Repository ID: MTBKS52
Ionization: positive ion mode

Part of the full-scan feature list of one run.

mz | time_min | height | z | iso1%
171.990 | 7.82 | 1.4e1 | - | -
100.013 | 7.84 | 6.1e0 | - | -
144.990 | 7.84 | 5.6e0 | - | -
241.884 | 7.85 | 2.1e1 | - | -
145.927 | 7.85 | 8.1e0 | - | -
115.966 | 7.86 | 1.9e1 | - | -
137.979 | 7.86 | 6.1e0 | - | -
201.008 | 7.86 | 3.0e0 | - | -
113.015 | 7.86 | 7.1e0 | - | -
156.974 | 7.87 | 1.8e1 | - | -
124.960 | 7.87 | 5.1e0 | - | -
159.964 | 7.88 | 1.4e1 | - | -
257.232 | 7.89 | 3.7e1 | - | -
607.319 | 7.89 | 2.3e1 | - | -
100.509 | 7.89 | 2.0e1 | - | -
114.972 | 7.89 | 1.5e1 | - | -
147.939 | 7.89 | 4.1e0 | - | -
679.254 | 7.90 | 2.0e1 | - | -
505.287 | 7.90 | 1.7e1 | - | -
169.983 | 7.90 | 1.5e1 | - | -
620.213 | 7.90 | 7.1e0 | - | -
112.519 | 7.90 | 6.4e0 | - | -
112.955 | 7.91 | 1.3e1 | - | -
620.244 | 7.91 | 1.1e1 | - | -
485.279 | 7.92 | 1.0e1 | - | -
565.337 | 7.92 | 9.1e0 | - | -
680.273 | 7.92 | 1.4e1 | - | -
299.247 | 7.92 | 1.4e1 | - | -
274.852 | 7.92 | 3.0e0 | - | -
139.996 | 7.93 | 1.1e1 | - | -
149.954 | 7.93 | 8.1e0 | - | -
152.969 | 7.93 | 4.1e0 | - | -
131.973 | 7.95 | 7.1e0 | - | -
231.052 | 7.95 | 4.1e0 | - | -
301.251 | 7.96 | 3.4e1 | - | -
283.243 | 7.96 | 1.7e1 | - | -
530.283 | 7.97 | 3.0e0 | - | -
112.960 | 7.97 | 1.5e1 | - | -
145.932 | 7.97 | 1.2e1 | - | -
165.991 | 7.97 | 9.1e0 | - | -
111.984 | 7.98 | 3.0e1 | - | -
156.969 | 7.98 | 1.3e1 | - | -
679.270 | 7.99 | 1.5e1 | - | -
114.080 | 7.99 | 3.8e0 | - | -
257.226 | 8.00 | 2.3e1 | - | -
130.010 | 8.00 | 1.1e1 | - | -
257.231 | 8.01 | 2.6e1 | - | -
143.959 | 8.01 | 1.4e1 | - | -
112.520 | 8.01 | 9.1e0 | - | -
557.162 | 8.01 | 8.1e0 | - | -
110.019 | 8.03 | 2.8e1 | - | -
158.004 | 8.03 | 2.1e1 | - | -
147.970 | 8.03 | 5.2e0 | - | -
102.015 | 8.05 | 8.8e0 | - | -
241.878 | 8.06 | 1.5e1 | - | -
187.952 | 8.06 | 4.1e0 | - | -
126.958 | 8.07 | 1.0e1 | - | -
102.135 | 8.08 | 3.0e0 | - | -
131.934 | 8.08 | 3.0e0 | - | -
158.007 | 8.08 | 1.5e1 | - | -
169.980 | 8.08 | 1.4e1 | - | -
165.987 | 8.08 | 6.1e0 | - | -
179.065 | 8.08 | 4.1e0 | - | -
199.187 | 8.08 | 3.0e0 | - | -
147.940 | 8.08 | 3.0e0 | - | -
140.992 | 8.10 | 6.6e0 | - | -
115.964 | 8.11 | 1.9e1 | - | -
112.957 | 8.11 | 1.4e1 | - | -
115.968 | 8.13 | 2.1e1 | - | -
282.216 | 8.13 | 5.1e0 | - | -
171.997 | 8.14 | 1.7e1 | - | -
130.012 | 8.14 | 7.1e0 | - | -
102.012 | 8.14 | 4.3e0 | - | -
101.079 | 8.14 | 3.0e0 | - | -
140.956 | 8.14 | 7.1e0 | - | -
204.975 | 8.14 | 4.1e0 | - | -
102.086 | 8.14 | 3.0e0 | - | -
213.899 | 8.15 | 5.1e0 | - | -
151.955 | 8.15 | 4.1e0 | - | -
143.036 | 8.16 | 4.1e0 | - | -
159.961 | 8.18 | 1.4e1 | - | -
184.987 | 8.19 | 1.8e1 | - | -
109.024 | 8.19 | 5.1e0 | - | -
169.982 | 8.20 | 1.9e1 | - | -
114.968 | 8.20 | 1.2e1 | - | -
117.938 | 8.21 | 1.8e1 | - | -
241.885 | 8.21 | 1.7e1 | - | -
100.508 | 8.23 | 2.4e1 | - | -
112.962 | 8.24 | 1.5e1 | - | -
100.011 | 8.24 | 9.1e0 | - | -
144.988 | 8.25 | 6.5e0 | - | -
256.880 | 8.25 | 4.8e0 | - | -
112.518 | 8.25 | 1.1e1 | - | -
178.993 | 8.25 | 6.1e0 | - | -
101.506 | 8.25 | 5.1e0 | - | -
114.080 | 8.25 | 5.1e0 | - | -
111.984 | 8.26 | 2.4e1 | - | -
111.520 | 8.26 | 2.2e1 | - | -
154.992 | 8.29 | 2.2e1 | - | -
187.960 | 8.29 | 3.0e0 | - | -
143.960 | 8.30 | 1.6e1 | - | -
171.997 | 8.30 | 1.2e1 | - | -
211.165 | 8.30 | 6.1e0 | - | -
159.961 | 8.30 | 1.0e1 | - | -
182.982 | 8.31 | 1.5e1 | - | -
141.002 | 8.31 | 9.1e0 | - | -
102.014 | 8.31 | 7.1e0 | - | -
258.887 | 8.32 | 1.6e1 | - | -
101.508 | 8.33 | 6.1e0 | - | -
223.995 | 8.34 | 7.1e0 | - | -
151.954 | 8.34 | 4.1e0 | - | -
213.886 | 8.35 | 5.1e0 | - | -
114.973 | 8.35 | 1.2e1 | - | -
137.986 | 8.36 | 5.8e0 | - | -
159.964 | 8.37 | 1.5e1 | - | -
260.879 | 8.37 | 3.0e0 | - | -
145.929 | 8.38 | 1.4e1 | - | -
158.004 | 8.39 | 2.1e1 | - | -
101.071 | 8.39 | 8.9e0 | - | -
637.207 | 8.40 | 4.1e0 | - | -
548.290 | 8.40 | 3.0e0 | - | -
101.013 | 8.40 | 3.0e0 | - | -
113.016 | 8.41 | 6.1e0 | - | -
275.900 | 8.41 | 6.1e0 | - | -
112.525 | 8.42 | 7.1e0 | - | -
101.511 | 8.42 | 3.0e0 | - | -
182.186 | 8.42 | 3.0e0 | - | -
154.992 | 8.43 | 1.9e1 | - | -
258.882 | 8.43 | 1.0e1 | - | -
102.035 | 8.43 | 4.1e0 | - | -
115.964 | 8.44 | 2.1e1 | - | -
143.042 | 8.44 | 6.1e0 | - | -
131.971 | 8.46 | 4.1e0 | - | -
102.124 | 8.47 | 3.0e0 | - | -
101.065 | 8.48 | 4.6e0 | - | -
202.957 | 8.49 | 3.0e0 | - | -
155.980 | 8.51 | 4.1e0 | - | -
139.023 | 8.51 | 4.1e0 | - | -
102.128 | 8.52 | 5.1e0 | - | -
102.012 | 8.54 | 1.6e1 | - | -
182.978 | 8.54 | 1.3e1 | - | -
165.985 | 8.54 | 1.2e1 | - | -
242.881 | 8.54 | 9.1e0 | - | -
114.973 | 8.55 | 1.4e1 | - | -
156.974 | 8.56 | 1.8e1 | - | -
187.977 | 8.57 | 5.1e0 | - | -
159.968 | 8.58 | 1.4e1 | - | -
143.035 | 8.58 | 5.1e0 | - | -
101.071 | 8.59 | 6.1e0 | - | -
111.985 | 8.60 | 2.0e1 | - | -
165.972 | 8.60 | 6.1e0 | - | -
110.523 | 8.60 | 5.1e0 | - | -
115.964 | 8.61 | 2.0e1 | - | -
171.996 | 8.61 | 1.9e1 | - | -
199.988 | 8.61 | 8.1e0 | - | -
140.959 | 8.61 | 7.1e0 | - | -
102.032 | 8.62 | 4.1e0 | - | -
241.884 | 8.63 | 1.8e1 | - | -
101.507 | 8.63 | 7.1e0 | - | -
112.953 | 8.63 | 1.0e1 | - | -
494.837 | 8.64 | 3.0e0 | - | -
149.959 | 8.65 | 7.1e0 | - | -
145.988 | 8.65 | 3.0e0 | - | -
236.940 | 8.66 | 9.1e0 | - | -
117.963 | 8.67 | 1.1e1 | - | -
101.069 | 8.67 | 7.1e0 | - | -
145.931 | 8.68 | 1.5e1 | - | -
114.968 | 8.68 | 1.0e1 | - | -
143.033 | 8.68 | 3.0e0 | - | -
141.965 | 8.68 | 4.3e1 | - | -
158.007 | 8.69 | 2.0e1 | - | -
111.517 | 8.69 | 9.1e0 | - | -
114.020 | 8.69 | 4.1e0 | - | -
102.132 | 8.69 | 3.0e0 | - | -
159.969 | 8.72 | 1.4e1 | - | -
110.519 | 8.73 | 5.1e0 | - | -
213.891 | 8.73 | 5.1e0 | - | -
112.958 | 8.74 | 1.4e1 | - | -
149.956 | 8.74 | 1.1e1 | - | -
130.003 | 8.74 | 9.0e0 | - | -
143.041 | 8.74 | 7.1e0 | - | -
153.981 | 8.74 | 6.1e0 | - | -
125.966 | 8.74 | 5.1e0 | - | -
144.974 | 8.74 | 5.1e0 | - | -
102.026 | 8.75 | 7.1e0 | - | -
165.981 | 8.76 | 1.2e1 | - | -
114.974 | 8.76 | 1.1e1 | - | -
171.994 | 8.77 | 1.5e1 | - | -
112.519 | 8.77 | 1.0e1 | - | -
113.013 | 8.77 | 6.1e0 | - | -
158.004 | 8.78 | 2.1e1 | - | -
100.507 | 8.78 | 2.0e1 | - | -
259.892 | 8.78 | 6.1e0 | - | -
131.973 | 8.79 | 6.1e0 | - | -
159.965 | 8.79 | 1.6e1 | - | -
153.971 | 8.79 | 7.4e0 | - | -
138.982 | 8.79 | 5.1e0 | - | -
146.974 | 8.79 | 4.1e0 | - | -
241.887 | 8.80 | 1.8e1 | - | -
171.990 | 8.80 | 1.6e1 | - | -
364.131 | 8.81 | 7.1e0 | - | -
243.888 | 8.81 | 6.1e0 | - | -
101.066 | 8.81 | 4.7e0 | - | -
137.999 | 8.81 | 3.0e0 | - | -
129.951 | 8.82 | 7.1e0 | - | -
111.984 | 8.83 | 2.4e1 | - | -
153.998 | 8.83 | 5.4e0 | - | -
156.971 | 8.84 | 1.7e1 | - | -
112.519 | 8.84 | 1.0e1 | - | -
101.009 | 8.84 | 3.0e0 | - | -
112.961 | 8.85 | 1.6e1 | - | -
165.987 | 8.85 | 9.1e0 | - | -
110.018 | 8.85 | 2.9e1 | - | -
117.939 | 8.85 | 1.2e1 | - | -
114.973 | 8.86 | 1.2e1 | - | -
262.874 | 8.86 | 6.1e0 | - | -
184.982 | 8.88 | 1.9e1 | - | -
145.935 | 8.88 | 1.9e1 | - | -
125.989 | 8.88 | 6.1e0 | - | -
144.987 | 8.88 | 5.1e0 | - | -
274.858 | 8.88 | 4.1e0 | - | -
137.992 | 8.88 | 3.0e0 | - | -
100.509 | 8.90 | 2.6e1 | - | -
275.212 | 8.90 | 1.3e1 | - | -
113.019 | 8.90 | 1.0e1 | - | -
142.994 | 8.91 | 8.1e0 | - | -
171.996 | 8.92 | 1.5e1 | - | -
129.953 | 8.92 | 7.1e0 | - | -
223.986 | 8.92 | 4.1e0 | - | -
114.967 | 8.93 | 1.3e1 | - | -
101.505 | 8.93 | 4.1e0 | - | -
258.889 | 8.94 | 1.4e1 | - | -
100.013 | 8.94 | 6.1e0 | - | -
110.523 | 8.94 | 6.1e0 | - | -
213.898 | 8.94 | 4.1e0 | - | -
156.966 | 8.95 | 1.1e1 | - | -
101.075 | 8.95 | 7.1e0 | - | -
117.936 | 8.96 | 8.1e0 | - | -
145.931 | 8.97 | 1.5e1 | - | -
139.980 | 8.99 | 1.8e1 | - | -
303.880 | 8.99 | 1.0e1 | - | -
434.234 | 8.99 | 6.1e0 | - | -
111.522 | 9.00 | 2.1e1 | - | -
184.986 | 9.00 | 1.8e1 | - | -
114.972 | 9.00 | 9.3e0 | - | -
100.511 | 9.01 | 2.1e1 | - | -
366.029 | 9.01 | 6.1e0 | - | -
102.125 | 9.01 | 5.1e0 | - | -
790.387 | 9.01 | 1.7e1 | - | -
321.043 | 9.01 | 9.1e0 | - | -
158.011 | 9.02 | 1.8e1 | - | -
491.092 | 9.02 | 8.9e0 | - | -
147.072 | 9.02 | 8.1e0 | - | -
163.991 | 9.03 | 5.1e0 | - | -
153.127 | 9.03 | 4.1e0 | - | -
234.003 | 9.03 | 4.1e0 | - | -
267.121 | 9.04 | 3.0e1 | - | -
281.104 | 9.04 | 1.9e1 | - | -
440.074 | 9.04 | 9.9e0 | - | -
114.968 | 9.04 | 9.1e0 | - | -
145.935 | 9.06 | 1.8e1 | - | -
102.086 | 9.06 | 6.1e0 | - | -
263.084 | 9.06 | 5.1e0 | - | -
105.961 | 9.06 | 3.0e0 | - | -
143.960 | 9.07 | 1.7e1 | - | -
100.017 | 9.07 | 5.1e0 | - | -
389.191 | 9.07 | 2.6e1 | - | -
410.171 | 9.07 | 1.6e1 | - | -
303.894 | 9.07 | 7.1e0 | - | -
433.247 | 9.08 | 3.6e1 | - | -
419.228 | 9.08 | 3.4e1 | - | -
139.987 | 9.08 | 2.4e1 | - | -
100.506 | 9.08 | 2.2e1 | - | -
169.977 | 9.08 | 1.3e1 | - | -
113.018 | 9.08 | 7.1e0 | - | -
139.991 | 9.09 | 2.8e1 | - | -
115.964 | 9.09 | 2.0e1 | - | -
137.987 | 9.09 | 6.1e0 | - | -
158.004 | 9.10 | 2.4e1 | - | -
147.971 | 9.10 | 6.1e0 | - | -
116.972 | 9.12 | 5.1e0 | - | -
100.510 | 9.13 | 2.6e1 | - | -
171.991 | 9.14 | 1.6e1 | - | -
790.365 | 9.14 | 1.0e1 | - | -
446.260 | 9.14 | 3.0e0 | - | -
165.984 | 9.15 | 5.4e0 | - | -
114.013 | 9.15 | 4.1e0 | - | -
115.967 | 9.16 | 2.0e1 | - | -
143.962 | 9.17 | 1.9e1 | - | -
112.961 | 9.18 | 2.0e1 | - | -
129.958 | 9.18 | 5.1e0 | - | -
411.163 | 9.18 | 3.0e0 | - | -
182.992 | 9.18 | 1.5e1 | - | -
367.050 | 9.18 | 3.0e0 | - | -
486.106 | 9.19 | 1.8e1 | - | -
369.167 | 9.19 | 1.1e1 | - | -
467.218 | 9.21 | 6.3e0 | - | -
389.184 | 9.22 | 1.7e1 | - | -
147.058 | 9.22 | 5.1e0 | - | -
156.972 | 9.23 | 1.8e1 | - | -
130.008 | 9.23 | 9.1e0 | - | -
101.504 | 9.23 | 5.1e0 | - | -
111.982 | 9.23 | 2.6e1 | - | -
119.055 | 9.23 | 4.1e0 | - | -
491.085 | 9.23 | 3.3e0 | - | -
795.331 | 9.24 | 6.1e0 | - | -
102.124 | 9.24 | 3.0e0 | - | -
111.986 | 9.25 | 1.8e1 | - | -
163.097 | 9.26 | 4.1e0 | - | -
474.244 | 9.27 | 2.8e1 | - | -
100.507 | 9.27 | 2.2e1 | - | -
111.521 | 9.27 | 2.0e1 | - | -
488.265 | 9.27 | 9.1e0 | - | -
147.968 | 9.27 | 4.1e0 | - | -
200.993 | 9.27 | 3.0e0 | - | -
169.974 | 9.29 | 1.8e1 | - | -
112.517 | 9.29 | 9.1e0 | - | -
101.072 | 9.29 | 7.1e0 | - | -
112.521 | 9.29 | 8.4e0 | - | -
113.018 | 9.31 | 1.2e1 | - | -
236.933 | 9.31 | 8.1e0 | - | -
158.005 | 9.32 | 2.0e1 | - | -
159.965 | 9.32 | 1.4e1 | - | -
100.511 | 9.33 | 2.1e1 | - | -
130.009 | 9.33 | 1.2e1 | - | -
144.983 | 9.34 | 8.1e0 | - | -
176.970 | 9.34 | 7.1e0 | - | -
143.963 | 9.35 | 2.4e1 | - | -
137.962 | 9.37 | 4.1e0 | - | -
100.007 | 9.38 | 1.4e1 | - | -
258.886 | 9.38 | 1.2e1 | - | -
102.039 | 9.38 | 4.1e0 | - | -
124.959 | 9.38 | 4.1e0 | - | -
112.957 | 9.39 | 1.7e1 | - | -
111.983 | 9.40 | 2.7e1 | - | -
102.020 | 9.40 | 6.1e0 | - | -
117.956 | 9.42 | 1.0e1 | - | -
156.993 | 9.42 | 8.2e0 | - | -
114.972 | 9.42 | 8.1e0 | - | -
101.506 | 9.42 | 5.1e0 | - | -
163.986 | 9.43 | 6.0e0 | - | -
126.961 | 9.45 | 5.1e0 | - | -
262.862 | 9.45 | 4.1e0 | - | -
131.963 | 9.45 | 4.1e0 | - | -
149.954 | 9.45 | 4.1e0 | - | -
139.989 | 9.46 | 2.6e1 | - | -
284.912 | 9.46 | 5.1e0 | - | -
102.121 | 9.46 | 3.0e0 | - | -
182.986 | 9.47 | 1.8e1 | - | -
100.015 | 9.47 | 9.1e0 | - | -
242.888 | 9.47 | 7.1e0 | - | -
154.990 | 9.48 | 2.0e1 | - | -
171.989 | 9.49 | 1.4e1 | - | -
145.931 | 9.49 | 1.1e1 | - | -
117.962 | 9.50 | 9.1e0 | - | -
101.010 | 9.50 | 4.1e0 | - | -
112.961 | 9.51 | 1.7e1 | - | -
204.974 | 9.51 | 5.1e0 | - | -
176.968 | 9.51 | 8.6e0 | - | -
110.020 | 9.52 | 2.9e1 | - | -
114.975 | 9.53 | 9.1e0 | - | -
110.523 | 9.53 | 5.9e0 | - | -
117.933 | 9.54 | 6.1e0 | - | -
102.012 | 9.55 | 4.1e0 | - | -
158.003 | 9.56 | 2.0e1 | - | -
115.965 | 9.56 | 2.0e1 | - | -
102.511 | 9.56 | 3.0e0 | - | -
101.070 | 9.57 | 6.1e0 | - | -
174.964 | 9.57 | 4.1e0 | - | -
418.219 | 9.57 | 3.0e0 | - | -
102.033 | 9.58 | 8.1e0 | - | -
112.515 | 9.58 | 8.0e0 | - | -
147.967 | 9.58 | 5.1e0 | - | -
100.509 | 9.59 | 2.8e1 | - | -
101.959 | 9.60 | 7.0e0 | - | -
144.991 | 9.61 | 5.1e0 | - | -
154.989 | 9.61 | 2.0e1 | - | -
145.930 | 9.61 | 1.6e1 | - | -
112.960 | 9.61 | 1.5e1 | - | -
130.010 | 9.61 | 1.1e1 | - | -
102.126 | 9.61 | 5.5e0 | - | -
137.992 | 9.63 | 8.1e0 | - | -
111.983 | 9.64 | 2.3e1 | - | -
241.884 | 9.64 | 1.8e1 | 1 | 22
113.018 | 9.65 | 1.2e1 | - | -
112.520 | 9.65 | 1.0e1 | - | -
110.515 | 9.65 | 4.1e0 | - | -
188.966 | 9.66 | 3.0e0 | - | -
100.014 | 9.67 | 8.1e0 | - | -
111.524 | 9.68 | 1.8e1 | - | -
182.971 | 9.68 | 1.4e1 | - | -
140.998 | 9.68 | 1.0e1 | - | -
143.038 | 9.68 | 5.4e0 | - | -
139.992 | 9.70 | 2.0e1 | - | -
169.975 | 9.71 | 2.0e1 | - | -
111.521 | 9.71 | 2.0e1 | - | -
145.929 | 9.72 | 1.4e1 | - | -
113.018 | 9.72 | 1.1e1 | - | -
117.933 | 9.72 | 5.3e0 | - | -
110.521 | 9.72 | 5.1e0 | - | -
